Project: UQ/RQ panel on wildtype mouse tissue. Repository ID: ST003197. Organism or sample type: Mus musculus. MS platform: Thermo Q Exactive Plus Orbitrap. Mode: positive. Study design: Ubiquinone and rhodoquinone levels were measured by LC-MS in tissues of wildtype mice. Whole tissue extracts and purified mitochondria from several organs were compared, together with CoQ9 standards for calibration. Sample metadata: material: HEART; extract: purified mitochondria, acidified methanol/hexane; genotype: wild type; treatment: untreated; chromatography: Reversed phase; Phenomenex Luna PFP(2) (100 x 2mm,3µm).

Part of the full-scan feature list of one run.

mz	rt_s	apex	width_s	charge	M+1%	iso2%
864.768	321	2.4e5	13	1	54	-
684.204	323	3.1e6	4	1	67	53
705.132	323	1.1e5	4	1	63	54
736.653	323	8.6e4	6	1	55	-
793.613	325	3.7e5	4	-	-	-
794.617	325	3.5e5	4	1	38	-
866.701	325	1.4e5	5	-	-	-
865.692	325	1.4e5	2	-	-	-
726.595	325	1.1e5	4	1	52	19
710.631	325	1.0e5	4	1	56	18
895.736	325	3.8e5	9	1	64	28
891.712	325	2.4e5	4	1	88	-
917.709	325	2.2e5	4	1	81	-
843.707	325	1.7e5	8	1	55	24
860.738	325	1.3e5	18	1	60	-
647.420	325	1.1e5	6	1	51	26
840.704	325	8.4e4	18	-	-	-
869.722	326	3.6e5	10	1	59	25
628.375	326	2.8e5	4	1	45	8
886.751	326	2.4e5	6	1	57	-
912.762	326	2.0e5	7	1	71	-
940.802	326	7.8e4	7	1	72	-
916.799	326	1.8e5	10	-	-	-
942.772	326	9.7e4	4	1	71	-
881.774	327	9.1e4	12	1	74	-
981.280	327	8.4e4	42	-	-	-
862.753	328	3.5e5	7	1	58	-
890.783	328	2.6e5	13	-	-	-
914.785	328	2.0e5	9	1	57	-
855.748	328	1.5e5	10	1	55	21
650.645	328	3.7e5	7	1	48	-
994.787	328	3.0e5	6	1	71	39
632.638	328	2.6e5	7	1	50	18
867.707	328	2.4e5	14	-	-	-
836.735	328	1.5e5	8	1	60	-
968.772	329	5.0e5	5	1	67	-
841.695	329	1.1e5	15	-	-	-
909.693	329	7.8e4	2	-	-	-
865.787	329	7.6e4	4	-	-	-
699.597	329	2.8e5	5	1	46	15
973.727	329	1.7e5	5	1	69	-
989.696	329	1.3e5	6	1	88	-
721.581	329	9.6e4	5	1	20	-
888.768	330	3.1e5	9	1	60	-
980.279	330	8.7e4	41	-	-	-
893.720	331	2.7e5	14	-	-	-
866.725	331	8.9e4	6	-	-	-
930.778	331	8.5e4	15	-	-	-
918.755	332	2.7e5	8	-	-	-
892.738	332	2.2e5	5	-	-	-
909.706	332	1.3e5	6	1	66	-
904.765	332	1.2e5	17	1	55	-
982.278	332	8.0e4	42	-	-	-
944.771	333	7.7e5	4	1	70	28
949.725	333	2.5e5	5	1	63	28
965.696	333	2.1e5	4	1	67	37
883.695	333	8.6e4	6	1	60	-
878.753	333	7.7e4	9	1	60	-
833.584	336	2.0e5	5	1	59	34
812.655	337	6.0e5	6	1	63	22
795.630	337	5.7e5	5	1	57	18
817.604	337	3.0e5	4	1	66	17
847.674	337	7.5e4	6	-	-	-
899.714	338	1.8e5	5	1	64	26
873.695	338	1.2e5	5	1	60	-
868.733	339	2.6e5	14	-	-	-
894.748	339	4.2e5	20	-	-	-
842.721	339	2.0e5	7	-	-	-
996.804	339	1.1e5	9	1	65	-
975.741	339	8.8e4	12	1	72	-
816.714	339	7.6e4	7	-	-	-
970.789	340	2.0e5	6	1	74	-
866.786	341	1.5e5	12	-	-	-
924.778	342	8.9e4	11	-	-	-
897.754	342	3.5e5	11	1	56	-
871.739	344	3.7e5	10	1	57	-
893.707	344	3.3e5	6	-	-	-
888.767	344	2.6e5	8	-	-	-
919.724	344	2.2e5	7	-	-	-
892.801	344	2.2e5	14	-	-	-
914.782	344	1.8e5	8	-	-	-
918.818	344	1.5e5	12	-	-	-
915.813	344	1.0e5	3	-	-	-
916.807	344	2.3e5	9	1	58	-
889.793	344	1.2e5	6	-	-	-
873.722	344	9.4e4	7	-	-	-
867.696	345	1.4e5	4	-	-	-
845.727	345	1.3e5	7	1	53	-
890.786	346	3.5e5	10	1	60	-
647.420	346	8.9e4	6	1	51	26
972.802	347	1.0e5	20	1	61	-
692.695	347	9.9e4	7	1	52	-
869.731	347	2.5e5	20	-	-	-
864.769	349	3.0e5	9	1	60	-
614.624	349	1.5e5	172	-	-	-
895.744	350	4.1e5	22	-	-	-
946.787	353	7.1e5	7	1	71	32
951.742	353	3.2e5	6	1	68	32
899.713	353	1.4e5	9	1	62	-
967.713	354	2.3e5	7	1	68	32
915.675	354	1.0e5	8	1	37	-
920.771	355	8.0e5	9	1	75	-
925.725	355	3.6e5	6	1	65	-
941.697	355	2.8e5	6	1	65	-
685.392	358	2.0e5	73	-	-	-
873.767	358	8.3e4	11	1	55	-
896.768	360	9.7e5	9	1	61	-
901.725	360	6.1e5	7	1	60	21
844.740	360	5.0e5	8	1	60	24
917.693	360	3.6e5	9	1	60	-
849.694	360	2.8e5	7	1	57	18
818.724	360	2.3e5	7	1	55	26
865.661	360	2.3e5	8	1	57	25
899.776	360	1.4e5	17	1	51	-
823.678	360	1.3e5	6	1	53	20
839.649	360	1.1e5	6	-	-	-
792.712	361	1.1e5	6	1	55	17
891.672	362	2.8e5	9	1	63	-
875.710	363	4.4e5	9	1	60	19
758.223	363	1.7e6	7	1	73	61
870.755	363	7.3e5	10	1	62	25
893.681	365	1.0e5	11	-	-	-
918.843	369	9.6e4	6	1	53	75
892.816	371	1.4e5	8	1	57	29
880.722	376	9.6e4	6	1	72	28
863.703	376	8.8e4	6	1	57	-
948.803	379	3.2e5	9	1	71	42
974.819	379	7.8e4	16	1	72	-
922.787	379	4.7e5	17	1	74	-
953.757	379	2.3e5	8	1	65	35
969.730	379	1.6e5	9	1	70	39
943.716	381	2.7e5	8	1	65	-
927.741	381	3.8e5	7	1	70	-
917.695	381	1.6e5	16	-	-	-
918.684	381	9.1e4	10	-	-	-
898.786	385	1.0e6	7	1	63	25
893.699	385	7.0e5	9	1	58	28
919.713	385	6.8e5	7	1	63	31
867.684	385	3.7e5	9	1	60	27
903.741	386	9.9e5	8	1	65	21
872.771	387	1.3e6	9	1	62	24
877.726	387	1.1e6	10	1	63	-
846.756	387	7.2e5	8	1	60	21
851.710	387	5.6e5	9	1	62	21
901.811	387	8.2e4	8	-	-	-
879.737	389	2.1e5	9	-	-	-
820.739	390	3.1e5	9	1	58	23
825.695	390	2.5e5	8	1	58	18
841.671	390	1.6e5	10	1	56	28
610.577	395	1.5e5	28	1	41	-
640.589	395	2.4e5	26	1	45	-
945.729	395	1.3e5	11	-	-	-
950.823	397	1.5e5	20	1	70	40
668.620	398	3.5e5	25	1	47	-
924.804	398	2.9e5	10	1	70	-
929.756	398	1.8e5	15	1	64	-
946.724	398	9.6e4	15	-	-	-
886.792	402	1.4e5	8	1	65	-
891.742	403	8.4e4	7	1	72	-
865.727	403	1.2e5	7	1	63	-
860.772	404	1.9e5	7	1	55	26
881.697	404	9.6e4	7	1	65	32
834.757	405	1.0e5	8	1	62	-
839.713	405	7.5e4	7	1	57	26
971.745	409	9.4e4	20	1	66	52
955.773	411	1.1e5	23	1	68	34
931.770	414	1.0e5	17	1	68	19
926.818	414	1.0e5	11	1	57	-
947.742	414	8.0e4	8	1	60	25
905.757	414	1.0e6	8	1	64	21
921.731	414	6.8e5	7	1	67	28
900.802	415	1.0e6	7	1	63	26
601.525	416	1.4e5	7	1	41	-
874.787	417	1.3e6	9	1	63	23
879.747	417	1.2e6	10	1	62	20
895.716	417	7.9e5	9	1	64	26
634.454	417	7.9e4	297	-	-	-
848.771	421	7.1e5	11	1	61	22
832.241	421	6.2e5	9	1	81	73
853.727	422	8.4e5	9	1	60	20
869.700	422	5.1e5	11	1	56	25
822.757	422	2.1e5	9	1	55	20
827.711	422	2.0e5	9	-	-	-
828.717	424	1.1e5	9	-	-	-
843.686	424	1.3e5	9	1	60	-
638.608	428	1.9e5	16	1	46	20
696.651	430	2.6e5	17	1	45	-
667.644	430	9.0e4	17	-	-	-
666.641	433	2.1e5	17	-	-	-
879.608	433	8.2e4	6	-	-	-
893.756	436	1.5e5	9	1	64	-
888.804	436	1.4e5	9	1	63	-
909.724	437	1.0e5	10	1	69	-
867.744	438	1.1e5	10	1	64	-
862.787	438	1.3e5	9	1	60	29
883.712	438	7.8e4	10	1	64	-
933.790	449	1.7e5	7	1	71	-
928.839	450	1.2e5	8	1	61	-
949.764	450	9.6e4	8	1	63	25
923.748	451	4.2e5	13	1	63	31
907.774	451	7.8e5	11	1	63	22
902.819	452	6.0e5	10	1	65	28
876.803	454	7.3e5	10	1	60	22
881.759	455	8.9e5	12	1	61	21
897.731	455	6.0e5	14	1	59	27
855.743	462	4.1e5	11	1	58	18
850.788	462	3.0e5	13	1	59	21
871.717	463	2.4e5	12	1	61	26
895.757	480	7.8e4	9	1	63	-
909.261	498	1.3e5	14	-	-	-
668.621	498	9.5e4	88	-	-	-
906.260	499	2.8e5	14	1	89	78
930.854	499	1.1e5	11	1	65	-
696.651	499	7.7e4	18	-	-	-
951.784	500	9.9e4	10	1	68	-
935.811	501	1.2e5	12	1	70	-
926.768	503	1.9e5	11	-	-	-
910.796	504	2.1e5	12	-	-	-
905.841	505	1.5e5	14	-	-	-
904.836	506	2.3e5	14	-	-	-
909.792	506	3.3e5	12	-	-	-
925.764	506	3.0e5	11	-	-	-
927.769	506	8.6e4	11	1	36	-
899.750	513	1.3e5	13	-	-	-
878.820	513	1.3e5	15	-	-	-
883.779	513	1.5e5	12	1	57	-
900.754	513	7.6e4	14	-	-	-
879.822	516	8.2e4	15	1	37	-
685.396	519	9.8e4	11	-	-	-
685.396	528	1.0e5	3	-	-	-
685.408	531	8.3e4	1	1	42	-
615.586	533	8.1e4	4	-	-	-
685.397	534	9.8e4	9	-	-	-
615.573	536	8.0e4	2	-	-	-
615.586	538	8.1e4	5	-	-	-
615.573	539	8.2e4	5	-	-	-
685.395	544	1.1e5	3	-	-	-
615.573	545	8.4e4	2	-	-	-
685.408	547	7.7e4	1	-	-	-
685.396	551	1.0e5	36	-	-	-
685.406	554	7.6e4	2	-	-	-
615.574	556	8.8e4	31	-	-	-
615.574	581	1.0e5	4	-	-	-
608.387	582	1.1e5	1	1	35	10
748.524	582	9.1e4	3	-	-	-
724.531	582	8.4e4	5	-	-	-
812.633	583	1.0e5	3	1	50	-
947.563	583	1.9e5	5	-	-	-
948.564	584	1.4e5	5	1	61	-
946.560	585	1.2e5	5	-	-	-
926.761	585	9.6e4	7	1	58	-
812.619	585	1.2e5	1	-	-	-
760.586	585	3.8e5	9	-	-	-
900.744	585	2.4e5	7	1	58	-
810.592	585	1.2e5	6	-	-	-
816.664	585	1.1e5	5	1	53	-
768.554	585	8.0e4	7	1	53	-
788.617	586	3.8e5	4	1	42	-
762.609	586	1.7e5	10	1	41	-
786.603	586	8.4e5	10	1	48	-
943.486	586	1.3e5	8	-	-	-
944.478	586	2.0e5	5	1	71	-
812.545	587	1.9e5	2	-	-	-
837.547	587	2.7e5	10	-	-	-
890.640	587	1.6e5	14	-	-	-
651.534	587	8.4e4	10	1	49	-
925.513	587	7.6e4	7	1	52	-
836.543	587	5.1e5	10	-	-	-
838.546	587	1.2e5	10	1	35	-
891.652	587	9.1e4	3	-	-	-
841.577	587	9.2e4	16	-	-	-
788.540	588	2.2e5	14	1	50	-
840.573	588	1.7e5	16	-	-	-
814.555	588	8.2e4	3	-	-	-
814.534	588	8.2e4	15	-	-	-
941.485	591	1.8e5	12	1	56	-
909.546	601	3.7e5	5	-	-	-
911.557	601	1.0e5	5	-	-	-
931.526	601	1.3e5	3	1	52	-
834.508	602	7.6e4	3	1	52	-
910.549	602	1.9e5	5	-	-	-
765.526	607	2.1e5	47	-	-	-
812.543	608	1.1e5	5	-	-	-
812.519	609	1.2e5	3	-	-	-
764.522	609	4.4e5	48	-	-	-
812.544	615	1.2e5	66	-	-	-
788.546	623	9.7e4	5	-	-	-
788.546	630	9.4e4	1	-	-	-
788.547	633	9.8e4	2	-	-	-
788.546	637	9.3e4	3	-	-	-
788.546	648	8.8e4	1	-	-	-
788.547	659	7.8e4	2	1	49	-
788.547	662	8.6e4	1	-	-	-
788.547	674	8.6e4	5	1	49	-
788.548	677	8.2e4	1	-	-	-
788.546	686	8.5e4	1	-	-	-
